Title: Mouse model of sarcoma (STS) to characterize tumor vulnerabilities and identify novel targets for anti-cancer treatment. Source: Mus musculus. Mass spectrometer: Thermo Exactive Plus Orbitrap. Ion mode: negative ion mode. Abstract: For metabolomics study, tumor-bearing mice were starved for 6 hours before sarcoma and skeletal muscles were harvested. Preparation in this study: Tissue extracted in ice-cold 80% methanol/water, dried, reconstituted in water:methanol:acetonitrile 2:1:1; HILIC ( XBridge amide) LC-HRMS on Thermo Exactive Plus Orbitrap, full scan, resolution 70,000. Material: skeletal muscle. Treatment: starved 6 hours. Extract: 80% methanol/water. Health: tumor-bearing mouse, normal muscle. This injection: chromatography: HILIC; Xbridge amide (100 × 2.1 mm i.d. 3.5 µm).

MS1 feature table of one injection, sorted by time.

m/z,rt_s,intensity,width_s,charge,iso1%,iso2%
327.124,444,5.0e4,5,-,-,-
360.131,444,4.7e4,8,-,-,-
238.093,444,4.2e4,6,-,-,-
893.616,444,3.3e4,14,-,-,-
240.000,444,3.0e4,18,-,-,-
258.146,444,2.6e4,5,-,-,-
147.066,444,2.4e4,10,-,-,-
409.127,444,2.3e4,5,-,-,-
474.120,444,2.0e4,5,-,-,-
343.038,444,1.8e4,10,-,-,-
135.050,444,1.8e4,10,-,-,-
171.020,444,1.4e4,6,-,-,-
198.101,444,1.3e4,5,-,-,-
390.135,444,1.3e4,6,-,-,-
209.067,444,1.2e4,8,-,-,-
294.120,445,3.1e5,7,1,15,-
306.087,445,2.3e5,7,-,-,-
442.193,445,8.7e4,5,-,-,-
187.010,445,7.7e4,13,-,-,-
236.992,445,7.6e4,14,1,15,-
111.020,445,6.9e4,13,-,-,-
302.055,445,5.1e4,8,-,-,-
309.040,445,2.9e4,8,-,-,-
217.012,445,2.6e4,10,-,-,-
357.110,445,2.5e4,5,-,-,-
165.019,445,2.3e4,11,-,-,-
171.066,445,2.2e4,10,-,-,-
360.098,445,1.8e4,7,-,-,-
212.068,445,1.8e4,7,-,-,-
101.061,445,1.7e4,13,-,-,-
288.158,445,1.3e4,6,-,-,-
136.033,445,1.1e4,7,-,-,-
192.103,445,1.1e4,8,-,-,-
236.971,445,1.1e4,10,-,-,-
195.045,446,2.9e5,6,-,-,-
163.061,446,7.3e4,7,-,-,-
295.067,446,5.7e4,6,-,-,-
123.992,446,5.1e4,6,-,-,-
325.144,446,2.8e4,5,-,-,-
368.125,446,2.7e4,7,-,-,-
